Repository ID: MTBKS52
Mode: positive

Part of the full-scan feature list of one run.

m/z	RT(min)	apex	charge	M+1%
241.889	18.51	2.0e1	-	-
193.922	18.52	8.1e0	-	-
142.963	18.54	3.5e1	-	-
154.974	18.55	2.0e1	-	-
184.985	18.56	1.2e1	-	-
131.933	18.57	4.1e0	-	-
410.782	18.58	4.1e0	-	-
117.937	18.59	3.0e1	-	-
263.868	18.60	1.8e1	-	-
107.950	18.61	1.1e1	-	-
241.889	18.62	2.0e1	-	-
146.944	18.62	1.7e1	-	-
262.874	18.62	8.7e0	-	-
470.813	18.62	7.1e0	-	-
408.799	18.63	1.8e1	-	-
102.090	18.63	5.2e0	-	-
186.963	18.65	4.1e1	-	-
100.935	18.65	1.3e1	-	-
137.965	18.65	5.1e0	-	-
125.971	18.66	5.1e0	-	-
246.869	18.68	2.9e1	-	-
111.964	18.68	7.1e0	-	-
102.083	18.68	6.5e0	-	-
191.939	18.68	4.1e0	-	-
182.980	18.69	2.5e1	-	-
259.881	18.69	9.7e0	-	-
135.951	18.70	2.7e1	-	-
184.977	18.70	7.3e0	-	-
139.963	18.71	3.0e1	-	-
100.509	18.71	3.0e0	-	-
145.931	18.73	3.8e1	-	-
143.959	18.74	3.7e1	-	-
296.875	18.74	3.0e0	-	-
146.940	18.76	2.3e1	-	-
142.968	18.77	2.9e1	-	-
154.969	18.77	1.1e1	-	-
100.936	18.80	1.1e1	-	-
408.771	18.81	1.6e1	-	-
111.025	18.81	4.1e0	-	-
114.974	18.82	1.2e1	-	-
139.030	18.83	6.1e0	-	-
146.944	18.84	1.9e1	-	-
140.960	18.84	6.3e0	-	-
144.956	18.84	4.1e0	-	-
303.884	18.85	8.2e0	-	-
158.010	18.85	5.1e0	-	-
156.965	18.86	1.2e1	-	-
258.892	18.88	2.1e1	-	-
414.754	18.91	5.1e0	-	-
160.983	18.92	6.1e0	-	-
195.910	18.93	7.1e0	-	-
107.953	18.93	2.0e1	-	-
303.885	18.93	1.3e1	-	-
115.973	18.93	6.1e0	-	-
142.964	18.94	2.6e1	-	-
155.008	18.94	1.2e1	-	-
149.958	18.95	8.1e0	-	-
186.962	18.96	4.1e1	-	-
163.944	18.96	2.0e1	-	-
146.942	18.97	2.0e1	-	-
105.935	18.97	5.1e0	-	-
107.957	19.01	1.4e1	-	-
281.061	19.01	6.1e0	-	-
100.929	19.02	1.1e1	-	-
303.904	19.02	6.4e0	-	-
290.889	19.02	4.1e0	-	-
117.938	19.03	3.3e1	-	-
453.785	19.04	1.0e1	-	-
155.001	19.04	9.1e0	-	-
144.951	19.04	7.1e0	-	-
105.970	19.04	4.1e0	-	-
143.962	19.05	3.7e1	-	-
142.963	19.05	2.3e1	-	-
112.961	19.05	8.3e0	-	-
246.863	19.06	7.8e0	-	-
186.957	19.07	2.5e1	-	-
213.921	19.07	8.1e0	-	-
273.891	19.08	4.1e0	-	-
186.003	19.08	3.0e0	-	-
142.967	19.09	2.3e1	-	-
139.022	19.09	6.1e0	-	-
146.938	19.13	2.1e1	-	-
184.982	19.13	7.1e0	-	-
241.894	19.15	1.9e1	-	-
154.968	19.15	1.0e1	-	-
102.092	19.15	8.1e0	-	-
242.896	19.15	6.1e0	-	-
137.964	19.15	6.1e0	-	-
136.947	19.15	5.1e0	-	-
130.967	19.16	3.5e1	-	-
100.936	19.18	1.2e1	-	-
107.953	19.19	2.4e1	-	-
101.969	19.19	7.1e0	-	-
186.956	19.20	3.4e1	-	-
142.961	19.21	2.4e1	-	-
102.089	19.22	1.1e1	-	-
135.947	19.23	3.8e1	-	-
118.945	19.23	3.3e1	-	-
154.997	19.23	9.1e0	-	-
106.993	19.23	7.1e0	-	-
